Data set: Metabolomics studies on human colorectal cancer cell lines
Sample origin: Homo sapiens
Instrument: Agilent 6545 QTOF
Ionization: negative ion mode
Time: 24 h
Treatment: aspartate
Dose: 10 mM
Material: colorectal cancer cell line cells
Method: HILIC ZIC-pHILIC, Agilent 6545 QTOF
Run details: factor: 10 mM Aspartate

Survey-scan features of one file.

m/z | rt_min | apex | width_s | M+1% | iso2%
210.931 | 16.02 | 3.7e4 | 43 | - | -
220.028 | 16.03 | 1.4e4 | 15 | 11 | -
288.908 | 16.05 | 1.8e4 | 23 | 15 | 14
249.028 | 16.06 | 4.4e5 | 47 | - | -
540.051 | 16.06 | 4.1e4 | 18 | 22 | 5
286.911 | 16.06 | 3.7e4 | 22 | - | -
662.100 | 16.07 | 4.7e4 | 16 | 29 | 8
286.931 | 16.07 | 1.9e4 | 21 | - | -
187.091 | 16.08 | 3.3e4 | 24 | - | -
187.108 | 16.09 | 1.7e4 | 24 | - | -
232.924 | 16.18 | 4.7e4 | 28 | - | -
232.942 | 16.18 | 2.4e4 | 28 | - | -
318.095 | 16.24 | 3.8e4 | 17 | - | -
154.947 | 16.25 | 6.6e4 | 16 | - | -
154.962 | 16.25 | 3.5e4 | 15 | - | -
172.958 | 16.26 | 1.5e5 | 16 | - | -
172.973 | 16.26 | 7.3e4 | 16 | - | -
337.904 | 16.26 | 3.4e4 | 60 | 7 | -
136.937 | 16.26 | 2.0e4 | 15 | - | -
173.957 | 16.26 | 1.6e4 | 16 | - | -
171.006 | 16.27 | 6.3e4 | 18 | - | -
171.021 | 16.27 | 2.8e4 | 18 | - | -
318.117 | 16.28 | 2.0e4 | 16 | - | -
339.902 | 16.34 | 1.6e4 | 57 | - | -
292.016 | 16.35 | 3.1e4 | 11 | 15 | 9
337.925 | 16.35 | 1.7e4 | 60 | - | -
292.036 | 16.35 | 1.5e4 | 11 | - | -
215.032 | 16.36 | 3.9e4 | 16 | - | -
562.872 | 16.36 | 2.1e4 | 104 | 8 | -
113.024 | 16.37 | 1.4e4 | 35 | 11 | -
165.036 | 16.38 | 5.3e4 | 17 | - | -
179.056 | 16.38 | 2.8e4 | 11 | - | -
173.045 | 16.38 | 1.4e4 | 19 | - | -
179.071 | 16.38 | 1.3e4 | 12 | - | -
118.051 | 16.39 | 6.4e5 | 14 | - | -
118.064 | 16.39 | 2.3e5 | 16 | - | -
298.114 | 16.39 | 1.9e5 | 13 | 13 | 3
298.135 | 16.39 | 9.7e4 | 13 | 13 | 3
61.989 | 16.39 | 5.6e4 | 18 | - | -
61.999 | 16.39 | 3.2e4 | 16 | - | -
215.050 | 16.39 | 2.1e4 | 16 | 11 | -
217.030 | 16.39 | 1.4e4 | 16 | - | -
89.025 | 16.41 | 2.4e4 | 19 | - | -
242.051 | 16.41 | 1.7e4 | 14 | - | -
165.019 | 16.42 | 1.1e5 | 16 | 10 | -
74.025 | 16.42 | 3.2e4 | 20 | - | -
121.043 | 16.42 | 2.9e4 | 17 | 11 | -
74.036 | 16.42 | 1.6e4 | 20 | - | -
121.029 | 16.43 | 5.7e4 | 16 | 10 | -
71.014 | 16.43 | 1.4e4 | 38 | - | -
458.178 | 16.43 | 1.3e4 | 12 | 27 | -
361.006 | 16.45 | 1.9e4 | 22 | - | -
161.045 | 16.49 | 1.9e4 | 30 | 12 | -
679.104 | 16.49 | 1.2e4 | 18 | 29 | 20
560.874 | 16.50 | 4.8e4 | 83 | - | -
283.029 | 16.51 | 2.0e4 | 31 | 14 | -
366.130 | 16.51 | 1.7e4 | 7 | - | -
188.056 | 16.52 | 1.1e5 | 17 | 12 | -
231.062 | 16.52 | 1.7e4 | 15 | - | -
188.072 | 16.53 | 5.4e4 | 16 | - | -
328.058 | 16.55 | 4.9e4 | 23 | - | -
305.043 | 16.55 | 2.9e4 | 16 | - | -
305.062 | 16.55 | 1.9e4 | 18 | - | -
635.141 | 16.56 | 5.5e4 | 15 | 26 | -
657.122 | 16.56 | 1.8e4 | 18 | 28 | 20
321.087 | 16.56 | 1.4e4 | 21 | - | -
435.082 | 16.58 | 1.4e4 | 19 | 29 | -
260.088 | 16.58 | 1.3e4 | 20 | - | -
304.080 | 16.59 | 2.3e4 | 20 | - | -
613.160 | 16.60 | 9.0e4 | 14 | 28 | 14
272.088 | 16.61 | 1.1e5 | 20 | 13 | -
272.107 | 16.61 | 5.4e4 | 19 | - | -
304.060 | 16.61 | 4.5e4 | 19 | - | -
143.046 | 16.61 | 3.2e4 | 20 | - | -
228.098 | 16.61 | 1.7e4 | 18 | - | -
306.076 | 16.62 | 5.3e6 | 20 | 12 | 4
307.098 | 16.62 | 2.7e5 | 19 | - | -
288.065 | 16.62 | 2.2e4 | 18 | 16 | -
254.077 | 16.62 | 1.7e4 | 20 | - | -
143.061 | 16.62 | 1.6e4 | 19 | - | -
309.079 | 16.65 | 2.4e4 | 19 | - | -
162.023 | 16.74 | 2.2e4 | 13 | - | -
417.094 | 16.74 | 1.7e4 | 64 | - | -
88.041 | 16.77 | 6.1e4 | 23 | - | -
88.052 | 16.77 | 3.1e4 | 22 | - | -
367.104 | 16.78 | 1.9e5 | 29 | 13 | 3
366.108 | 16.78 | 4.2e4 | 29 | - | -
366.130 | 16.78 | 2.0e4 | 14 | - | -
367.126 | 16.79 | 9.3e4 | 29 | 14 | -
249.028 | 16.83 | 3.8e5 | 21 | - | -
78.970 | 16.86 | 3.8e4 | 18 | - | -
95.962 | 16.86 | 3.5e4 | 18 | - | -
96.982 | 16.87 | 7.1e4 | 18 | - | -
244.058 | 16.87 | 4.5e4 | 15 | 9 | 4
182.074 | 16.87 | 2.2e4 | 18 | - | -
78.960 | 16.88 | 7.8e4 | 17 | - | -
122.985 | 16.88 | 2.3e4 | 18 | - | -
244.078 | 16.88 | 2.2e4 | 16 | - | -
95.977 | 16.88 | 2.0e4 | 24 | - | -
167.036 | 16.89 | 1.6e4 | 18 | - | -
96.970 | 16.90 | 1.3e5 | 18 | - | -
182.058 | 16.90 | 4.6e4 | 18 | 8 | -
177.040 | 16.91 | 2.3e4 | 18 | 9 | -
326.129 | 16.91 | 1.8e4 | 27 | 17 | -
326.108 | 16.95 | 3.3e4 | 26 | 15 | -
146.046 | 17.04 | 3.3e6 | 24 | 4 | 1
146.075 | 17.04 | 4.3e5 | 18 | - | -
102.056 | 17.05 | 3.1e5 | 24 | 6 | -
300.048 | 17.05 | 1.4e4 | 18 | - | -
128.035 | 17.06 | 1.9e5 | 24 | 7 | -
128.049 | 17.06 | 1.0e5 | 24 | 7 | -
315.080 | 17.06 | 4.0e4 | 15 | 17 | -
293.098 | 17.06 | 1.7e4 | 13 | - | -
147.064 | 17.07 | 7.4e4 | 25 | - | -
315.100 | 17.08 | 2.2e4 | 16 | 17 | -
102.069 | 17.09 | 1.6e5 | 24 | - | -
174.057 | 17.12 | 2.9e4 | 18 | - | -
168.028 | 17.12 | 1.7e4 | 20 | 12 | -
359.044 | 17.12 | 1.3e4 | 12 | - | -
337.062 | 17.13 | 1.7e4 | 13 | - | -
314.096 | 17.13 | 1.5e4 | 15 | - | -
174.040 | 17.16 | 6.3e4 | 18 | - | -
249.022 | 17.22 | 4.4e5 | 14 | - | -
145.062 | 17.22 | 4.1e5 | 17 | - | -
145.076 | 17.22 | 2.2e5 | 17 | - | -
127.051 | 17.22 | 3.7e4 | 17 | - | -
127.065 | 17.22 | 1.7e4 | 16 | - | -
426.019 | 17.23 | 7.2e4 | 16 | 13 | -
426.042 | 17.23 | 3.4e4 | 17 | - | -
167.044 | 17.23 | 1.3e4 | 16 | - | -
325.124 | 17.24 | 2.7e4 | 11 | - | -
325.145 | 17.24 | 1.4e4 | 12 | - | -
124.007 | 17.30 | 3.0e5 | 30 | 3 | 4
124.021 | 17.30 | 1.6e5 | 30 | 4 | -
79.958 | 17.30 | 3.0e4 | 31 | - | -
161.045 | 17.30 | 1.4e4 | 16 | - | -
79.968 | 17.31 | 1.5e4 | 30 | - | -
133.047 | 17.35 | 2.2e4 | 20 | - | -
132.030 | 17.36 | 1.4e6 | 20 | - | -
115.004 | 17.36 | 4.1e4 | 18 | - | -
115.017 | 17.36 | 2.2e4 | 19 | - | -
88.052 | 17.38 | 1.1e5 | 19 | 4 | -
88.041 | 17.39 | 2.1e5 | 19 | 4 | 1
133.033 | 17.40 | 4.6e4 | 19 | - | -
114.019 | 17.41 | 2.0e4 | 20 | - | -
287.049 | 17.44 | 1.9e4 | 17 | 15 | -
323.027 | 17.50 | 4.8e4 | 14 | 13 | -
224.023 | 17.50 | 2.6e4 | 11 | 12 | -
323.048 | 17.50 | 2.5e4 | 14 | - | -
613.138 | 17.51 | 2.0e4 | 14 | - | -
606.074 | 17.52 | 6.0e5 | 14 | 15 | 4
628.056 | 17.57 | 5.5e4 | 18 | 22 | 6
710.047 | 17.57 | 1.8e4 | 21 | - | -
131.046 | 17.63 | 1.4e4 | 12 | - | -
650.037 | 17.66 | 1.6e4 | 18 | - | -
214.048 | 17.71 | 5.8e4 | 16 | - | -
214.066 | 17.71 | 3.1e4 | 16 | - | -
249.028 | 17.76 | 3.9e5 | 139 | - | -
147.030 | 17.77 | 2.6e4 | 18 | - | -
117.032 | 17.77 | 1.7e4 | 14 | - | -
117.019 | 17.79 | 3.3e4 | 15 | 6 | -
188.939 | 17.92 | 1.5e4 | 32 | - | -
228.931 | 17.95 | 1.2e4 | 30 | - | -
104.035 | 18.03 | 1.3e5 | 18 | - | -
104.048 | 18.03 | 6.3e4 | 18 | 5 | -
122.967 | 18.13 | 2.0e4 | 86 | - | -
78.970 | 18.31 | 2.3e4 | 21 | - | -
78.960 | 18.33 | 4.0e4 | 20 | - | -
96.982 | 18.34 | 2.1e4 | 8 | - | -
96.971 | 18.39 | 3.2e4 | 14 | - | -
506.011 | 18.45 | 2.3e4 | 20 | - | -
505.987 | 18.48 | 4.9e4 | 17 | - | -
527.970 | 18.48 | 1.2e4 | 18 | 16 | 8
333.059 | 18.56 | 2.1e4 | 17 | 16 | -
89.024 | 18.68 | 3.9e4 | 18 | - | -
115.004 | 18.71 | 1.5e5 | 18 | - | -
71.024 | 18.71 | 1.5e4 | 19 | - | -
115.016 | 18.72 | 7.3e4 | 18 | - | -
71.014 | 18.72 | 3.2e4 | 18 | 6 | -
133.014 | 18.73 | 9.5e5 | 16 | 3 | 1
133.027 | 18.73 | 3.4e5 | 18 | 5 | 1
89.036 | 18.77 | 1.9e4 | 18 | 7 | -
249.992 | 18.83 | 5.5e4 | 166 | - | -
565.049 | 18.91 | 2.0e4 | 18 | 22 | 7
362.050 | 19.11 | 1.5e4 | 18 | 20 | -
259.019 | 19.25 | 3.8e4 | 22 | 9 | -
172.958 | 19.29 | 1.7e5 | 48 | - | -
292.891 | 19.29 | 1.3e4 | 40 | - | -
232.924 | 19.30 | 5.9e4 | 43 | - | -
136.951 | 19.30 | 1.3e4 | 44 | - | -
232.943 | 19.31 | 2.9e4 | 43 | - | -
155.947 | 19.31 | 1.4e4 | 44 | - | -
174.957 | 19.33 | 1.4e4 | 45 | - | -
136.937 | 19.36 | 2.5e4 | 49 | - | -
154.947 | 19.37 | 1.1e5 | 48 | - | -
173.957 | 19.37 | 2.1e4 | 45 | - | -
154.962 | 19.38 | 5.8e4 | 47 | - | -
172.973 | 19.39 | 8.4e4 | 47 | 12 | -
61.989 | 19.51 | 1.8e4 | 37 | - | -
117.019 | 19.61 | 1.6e4 | 24 | 9 | -
154.062 | 19.63 | 5.5e4 | 30 | - | -
154.077 | 19.63 | 2.9e4 | 30 | - | -
161.060 | 19.64 | 5.8e4 | 24 | - | -
359.118 | 19.65 | 1.6e5 | 21 | 15 | -
161.045 | 19.65 | 1.2e5 | 24 | 8 | -
283.029 | 19.65 | 2.8e4 | 17 | - | -
201.037 | 19.65 | 1.7e4 | 24 | 11 | -
179.056 | 19.66 | 3.3e6 | 24 | 5 | 1
179.089 | 19.66 | 4.3e5 | 16 | - | -
367.104 | 19.66 | 2.3e4 | 13 | - | -
283.048 | 19.66 | 1.5e4 | 18 | - | -
125.038 | 19.66 | 1.3e4 | 24 | - | -
180.076 | 19.68 | 9.0e4 | 23 | 19 | -
359.140 | 19.68 | 8.7e4 | 20 | 13 | 3
239.022 | 19.68 | 1.7e4 | 29 | - | -
87.009 | 19.69 | 6.4e4 | 24 | 5 | -
87.021 | 19.69 | 3.2e4 | 24 | 5 | -
221.012 | 19.69 | 2.0e4 | 28 | - | -
141.019 | 19.70 | 1.5e4 | 23 | - | -
125.024 | 19.71 | 2.7e4 | 24 | - | -
99.021 | 19.71 | 1.3e4 | 24 | - | -
99.009 | 19.72 | 2.7e4 | 24 | - | -
249.028 | 20.06 | 3.8e5 | 116 | - | -
61.003 | 20.52 | 1.3e4 | 87 | - | -
60.993 | 20.54 | 2.8e4 | 84 | - | -
129.019 | 20.66 | 1.7e4 | 18 | 9 | -
160.949 | 20.67 | 1.4e4 | 68 | - | -
85.029 | 20.70 | 1.8e4 | 20 | 9 | -
191.020 | 20.73 | 1.4e5 | 18 | 7 | -
191.037 | 20.73 | 7.0e4 | 18 | 8 | 2
111.009 | 20.73 | 2.4e4 | 19 | - | -
249.992 | 21.29 | 5.1e4 | 46 | - | -
259.012 | 21.32 | 2.4e4 | 20 | 11 | -
249.023 | 21.70 | 4.4e5 | 65 | - | -
579.026 | 21.79 | 1.8e4 | 18 | - | -
174.957 | 22.36 | 1.5e4 | 67 | - | -
154.947 | 22.45 | 1.2e5 | 186 | - | -
198.954 | 22.48 | 1.3e4 | 368 | - | -
352.076 | 22.49 | 1.7e4 | 120 | 25 | 7
288.949 | 22.76 | 1.4e4 | 131 | - | -
173.957 | 22.81 | 2.4e4 | 181 | - | -
174.958 | 22.85 | 1.7e4 | 114 | - | -
136.951 | 23.08 | 1.5e4 | 182 | - | -
172.958 | 23.10 | 2.0e5 | 183 | - | -
155.947 | 23.10 | 1.4e4 | 177 | - | -
154.963 | 23.12 | 6.4e4 | 185 | - | -
232.924 | 23.16 | 6.1e4 | 171 | - | -
232.942 | 23.23 | 3.2e4 | 168 | - | -
136.937 | 23.35 | 3.0e4 | 182 | - | -
292.891 | 23.41 | 1.9e4 | 141 | - | -
172.973 | 23.48 | 9.7e4 | 185 | - | -
196.921 | 23.96 | 1.3e4 | 6 | - | -
350.861 | 23.96 | 1.3e4 | 55 | 34 | -
196.906 | 24.08 | 2.7e4 | 60 | - | -
176.911 | 24.18 | 2.2e4 | 63 | - | -
116.928 | 24.23 | 1.3e5 | 56 | - | -
99.926 | 24.23 | 2.2e4 | 58 | - | -
272.882 | 24.24 | 7.4e4 | 64 | - | -
116.941 | 24.24 | 6.5e4 | 56 | - | -
272.901 | 24.25 | 3.6e4 | 62 | 27 | -
194.922 | 24.26 | 1.8e5 | 62 | - | -
195.905 | 24.26 | 5.7e4 | 62 | - | -
176.895 | 24.27 | 4.6e4 | 60 | - | -
117.928 | 24.27 | 1.7e4 | 54 | - | -
192.911 | 24.29 | 2.0e4 | 62 | - | -
273.883 | 24.29 | 1.6e4 | 67 | - | -
194.905 | 24.30 | 3.3e5 | 64 | - | -
195.922 | 24.31 | 2.9e4 | 60 | - | -
248.992 | 24.62 | 4.4e5 | 57 | - | -
484.903 | 24.78 | 1.8e4 | 11 | - | -
407.925 | 25.07 | 1.6e4 | 3 | - | -
407.925 | 25.23 | 1.9e4 | 8 | - | -
407.925 | 25.45 | 2.0e4 | 4 | - | -
435.105 | 25.83 | 1.6e4 | 76 | - | -
484.902 | 25.91 | 3.1e4 | 66 | - | -
328.924 | 25.95 | 2.5e4 | 153 | - | -
191.019 | 25.99 | 1.6e4 | 153 | - | -
388.913 | 26.17 | 1.2e4 | 9 | - | -
407.925 | 26.30 | 2.7e4 | 21 | - | -
388.913 | 26.44 | 1.4e4 | 5 | - | -
407.925 | 26.45 | 2.8e4 | 9 | - | -
484.902 | 26.62 | 5.0e4 | 29 | - | -
388.914 | 26.64 | 1.4e4 | 11 | - | -
407.925 | 26.66 | 3.0e4 | 6 | - | -
562.881 | 26.81 | 1.3e4 | 6 | - | -
407.925 | 26.91 | 2.7e4 | 5 | - | -
484.902 | 27.13 | 5.0e4 | 24 | - | -
164.035 | 27.14 | 1.7e4 | 137 | - | -
253.018 | 27.15 | 1.3e4 | 130 | - | -
388.892 | 27.22 | 2.7e4 | 166 | - | -
417.095 | 27.24 | 1.5e4 | 343 | - | -
252.034 | 27.25 | 3.5e4 | 137 | - | -
406.901 | 27.37 | 2.7e5 | 183 | - | -
484.902 | 27.37 | 5.4e4 | 9 | - | -
388.914 | 27.40 | 1.3e4 | 14 | - | -
435.105 | 27.43 | 2.9e4 | 128 | - | -
466.868 | 27.43 | 1.5e4 | 131 | - | -
406.924 | 27.44 | 1.4e5 | 181 | - | -
484.879 | 27.53 | 1.1e5 | 139 | 26 | 22
435.082 | 27.53 | 5.9e4 | 130 | 26 | -
407.902 | 27.53 | 5.7e4 | 178 | - | -
484.902 | 27.53 | 5.4e4 | 22 | - | -
408.902 | 27.53 | 4.8e4 | 171 | - | -
562.857 | 27.53 | 3.1e4 | 115 | 34 | -
252.015 | 27.54 | 6.9e4 | 141 | - | -
388.914 | 27.59 | 1.3e4 | 7 | - | -
407.925 | 27.60 | 2.9e4 | 31 | - | -
411.090 | 27.85 | 2.8e4 | 64 | - | -
239.140 | 27.90 | 2.0e4 | 141 | - | -
237.142 | 27.97 | 2.6e4 | 106 | 17 | -
237.124 | 27.98 | 5.2e4 | 104 | - | -
173.973 | 28.46 | 1.3e4 | 49 | - | -
173.957 | 28.50 | 2.7e4 | 50 | - | -
174.958 | 28.58 | 1.9e4 | 53 | - | -
172.973 | 28.59 | 1.1e5 | 54 | - | -
155.947 | 28.61 | 1.5e4 | 53 | - | -
154.947 | 28.64 | 1.3e5 | 55 | - | -
136.950 | 28.65 | 1.6e4 | 55 | - | -
136.937 | 28.66 | 3.3e4 | 53 | - | -
172.958 | 28.67 | 2.3e5 | 54 | - | -
154.963 | 28.67 | 7.0e4 | 56 | - | -
116.929 | 28.73 | 1.8e4 | 4 | 10 | -
194.905 | 28.74 | 1.2e5 | 3 | - | -
188.035 | 28.74 | 6.5e4 | 3 | 14 | -
144.045 | 28.74 | 6.4e4 | 3 | 9 | -
194.922 | 28.74 | 5.9e4 | 3 | 14 | -
272.882 | 28.74 | 3.9e4 | 6 | 22 | -
406.923 | 28.74 | 3.6e4 | 4 | 18 | -
188.052 | 28.74 | 3.3e4 | 4 | - | -
144.060 | 28.74 | 3.0e4 | 3 | 12 | -
435.105 | 28.74 | 2.8e4 | 3 | 27 | -
238.977 | 28.74 | 2.4e4 | 4 | - | -
288.974 | 28.74 | 2.4e4 | 5 | - | -
170.997 | 28.74 | 2.3e4 | 4 | - | -
272.901 | 28.74 | 2.0e4 | 6 | - | -
223.170 | 28.74 | 1.9e4 | 5 | - | -
195.905 | 28.74 | 1.8e4 | 4 | - | -
267.160 | 28.74 | 1.5e4 | 5 | 28 | -
176.895 | 28.74 | 1.5e4 | 4 | - | -
130.993 | 28.74 | 1.4e4 | 6 | - | -
293.175 | 28.74 | 1.4e4 | 9 | 20 | -
188.981 | 28.74 | 1.3e4 | 5 | - | -
406.900 | 28.75 | 7.2e4 | 4 | 21 | 18
484.877 | 28.75 | 4.7e4 | 4 | 29 | 23
230.985 | 28.75 | 2.7e4 | 5 | - | -
484.901 | 28.75 | 2.4e4 | 5 | - | -
180.989 | 28.75 | 1.6e4 | 5 | - | -
231.003 | 28.75 | 1.3e4 | 5 | - | -
338.971 | 28.75 | 1.3e4 | 5 | - | -
94.981 | 28.76 | 3.1e5 | 50 | - | -
336.897 | 28.76 | 2.2e5 | 5 | 24 | 14
396.864 | 28.76 | 2.0e5 | 5 | 29 | 21
94.993 | 28.76 | 1.8e5 | 57 | - | -
414.876 | 28.76 | 1.1e5 | 5 | 28 | 22
336.918 | 28.76 | 1.1e5 | 5 | - | -
474.864 | 28.76 | 1.0e5 | 5 | - | -
76.971 | 28.76 | 6.1e4 | 7 | - | -
456.832 | 28.76 | 5.2e4 | 5 | 37 | 26
473.846 | 28.76 | 4.6e4 | 5 | - | -
534.809 | 28.76 | 4.6e4 | 4 | 42 | 32
395.868 | 28.76 | 4.5e4 | 5 | - | -
440.870 | 28.76 | 4.2e4 | 7 | 34 | 22
76.981 | 28.76 | 3.0e4 | 7 | - | -
413.879 | 28.76 | 2.8e4 | 4 | - | -
552.819 | 28.76 | 2.6e4 | 4 | 43 | 35
335.922 | 28.76 | 2.5e4 | 5 | - | -
562.859 | 28.76 | 2.3e4 | 5 | - | -
492.852 | 28.76 | 2.2e4 | 4 | 37 | 29
588.849 | 28.76 | 2.1e4 | 5 | 41 | 34
440.894 | 28.76 | 2.0e4 | 5 | - | -
570.834 | 28.76 | 1.7e4 | 4 | 46 | 35
510.867 | 28.76 | 1.5e4 | 4 | 31 | 27
234.923 | 28.76 | 1.3e4 | 13 | - | -
474.841 | 28.77 | 2.0e5 | 4 | 34 | 26
232.924 | 28.77 | 1.1e5 | 45 | - | -
396.886 | 28.77 | 1.0e5 | 5 | 26 | -
518.850 | 28.77 | 8.1e4 | 5 | 37 | 25
232.942 | 28.77 | 5.2e4 | 43 | 16 | 12
578.817 | 28.77 | 5.1e4 | 5 | 47 | 32
335.901 | 28.77 | 4.9e4 | 5 | - | -
596.827 | 28.77 | 4.5e4 | 5 | 45 | 28
258.920 | 28.77 | 4.5e4 | 7 | 18 | 13
352.857 | 28.77 | 3.8e4 | 5 | 22 | 20
517.852 | 28.77 | 3.8e4 | 5 | - | -
500.839 | 28.77 | 3.5e4 | 5 | 41 | 25
370.869 | 28.77 | 3.5e4 | 6 | - | -
577.819 | 28.77 | 2.6e4 | 4 | - | -
700.800 | 28.77 | 2.6e4 | 5 | 52 | 37
674.805 | 28.77 | 2.6e4 | 5 | 48 | 36
198.954 | 28.77 | 2.5e4 | 22 | - | -
439.875 | 28.77 | 2.3e4 | 5 | - | -
412.823 | 28.77 | 2.3e4 | 5 | 32 | -
430.834 | 28.77 | 2.3e4 | 5 | 36 | 34
258.939 | 28.77 | 2.2e4 | 7 | - | -
395.890 | 28.77 | 2.2e4 | 5 | - | -
95.980 | 28.77 | 1.9e4 | 7 | - | -
595.828 | 28.77 | 1.9e4 | 5 | - | -
352.878 | 28.77 | 1.9e4 | 7 | 23 | -
656.793 | 28.77 | 1.8e4 | 5 | 52 | 32
96.978 | 28.77 | 1.7e4 | 4 | - | -
